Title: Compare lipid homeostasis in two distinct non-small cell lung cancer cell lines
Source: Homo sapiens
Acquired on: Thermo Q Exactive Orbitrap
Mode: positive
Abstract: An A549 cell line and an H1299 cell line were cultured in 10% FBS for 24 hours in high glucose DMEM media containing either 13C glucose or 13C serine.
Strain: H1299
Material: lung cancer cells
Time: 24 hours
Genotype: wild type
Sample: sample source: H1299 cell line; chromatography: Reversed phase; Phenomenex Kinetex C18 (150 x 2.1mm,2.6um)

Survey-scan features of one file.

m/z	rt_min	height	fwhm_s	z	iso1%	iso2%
860.874	19.01	1.1e6	16	-	-	-
857.864	19.01	9.5e5	17	-	-	-
858.867	19.01	8.8e5	17	-	-	-
833.783	19.01	8.1e5	16	1	83	-
855.857	19.01	7.8e5	17	1	85	-
878.840	19.01	3.1e5	29	-	-	-
843.817	19.01	8.3e5	19	-	-	-
865.796	19.01	5.0e5	28	1	44	-
867.897	19.01	4.8e5	17	-	-	-
831.777	19.01	4.4e5	18	-	-	-
879.843	19.01	3.8e5	30	-	-	-
1722.468	19.01	3.3e5	30	-	-	-
824.753	19.01	3.1e5	15	-	-	-
835.790	19.02	9.9e5	19	1	73	94
842.814	19.02	6.3e5	16	-	-	-
841.810	19.02	5.7e5	18	-	-	-
820.740	19.03	2.3e6	17	1	64	24
900.802	19.03	1.7e6	32	1	63	-
846.827	19.03	1.3e6	17	-	-	-
844.820	19.03	8.7e5	18	-	-	-
864.793	19.03	4.3e5	31	-	-	-
823.750	19.04	6.1e5	17	-	-	-
862.787	19.07	2.1e6	30	-	-	-
1723.468	19.07	3.3e5	26	-	-	-
915.857	19.11	4.6e5	52	-	-	-
946.751	19.16	3.7e5	9	1	66	-
914.854	19.20	6.5e5	44	-	-	-
944.741	19.20	4.7e5	9	-	-	-
932.913	19.21	5.5e5	39	-	-	-
945.745	19.21	5.1e5	10	-	-	-
536.540	19.22	4.2e5	9	1	30	-
519.514	19.23	6.1e5	9	-	-	-
925.789	19.26	3.2e5	16	-	-	-
924.785	19.29	4.6e5	14	-	-	-
1152.856	19.32	6.3e5	254	-	-	-
1236.986	19.32	3.8e5	237	-	-	-
872.773	19.34	1.5e6	19	1	54	-
896.771	19.34	3.5e5	16	-	-	-
601.519	19.35	5.4e5	15	-	-	-
940.782	19.38	4.4e5	9	1	92	61
866.813	19.39	6.6e5	15	-	-	-
1456.028	19.39	5.8e5	14	1	97	53
603.535	19.39	5.7e5	13	1	34	-
1237.988	19.39	4.2e5	236	-	-	-
1478.010	19.39	4.0e5	13	1	86	47
1203.337	19.40	9.8e5	8	1	106	-
901.786	19.40	9.0e5	14	1	43	-
1206.334	19.40	4.4e5	8	-	-	-
900.781	19.42	2.3e6	14	-	-	-
1202.336	19.42	8.9e5	9	-	-	-
1057.870	19.48	1.1e6	278	1	87	-
903.727	19.48	4.3e5	14	1	86	-
782.724	19.53	5.8e5	15	1	51	-
887.893	19.55	7.1e5	15	-	-	-
872.843	19.55	6.8e5	16	-	-	-
891.907	19.55	6.7e5	15	1	70	67
885.886	19.56	6.0e5	16	-	-	-
877.860	19.56	1.1e6	17	1	70	77
874.850	19.56	8.6e5	17	-	-	-
945.746	19.56	3.3e5	11	1	77	-
876.856	19.57	9.3e5	16	-	-	-
889.900	19.57	7.6e5	16	1	75	-
861.806	19.57	6.6e5	16	-	-	-
888.896	19.57	6.2e5	16	-	-	-
881.873	19.58	5.7e5	16	1	75	87
886.890	19.59	5.7e5	15	-	-	-
875.853	19.60	1.2e6	16	-	-	-
863.813	19.60	7.9e5	16	1	60	75
871.840	19.60	6.7e5	16	-	-	-
712.646	19.60	5.3e5	13	1	57	-
862.810	19.60	4.8e5	16	-	-	-
859.800	19.60	4.2e5	16	-	-	-
860.803	19.60	3.9e5	16	-	-	-
873.846	19.61	1.0e6	16	-	-	-
847.759	19.61	4.0e5	16	-	-	-
507.514	19.62	7.3e5	10	1	36	8
912.835	19.63	4.6e5	10	-	-	-
911.832	19.63	4.4e5	9	-	-	-
914.841	19.63	4.0e5	9	-	-	-
849.766	19.63	3.9e5	16	-	-	-
916.848	19.63	3.8e5	10	-	-	-
908.822	19.65	3.5e5	9	-	-	-
825.776	19.66	2.8e6	13	1	58	29
846.756	19.66	6.5e5	16	-	-	-
887.690	19.66	6.0e5	10	1	65	26
913.839	19.66	4.9e5	9	-	-	-
910.829	19.66	4.2e5	9	-	-	-
909.825	19.66	3.8e5	10	-	-	-
917.853	19.66	3.5e5	12	1	89	76
907.819	19.66	3.3e5	10	-	-	-
895.840	19.66	3.1e5	12	1	24	-
893.834	19.67	1.6e6	12	-	-	-
894.837	19.69	1.0e6	12	-	-	-
829.727	19.71	3.3e5	13	-	-	-
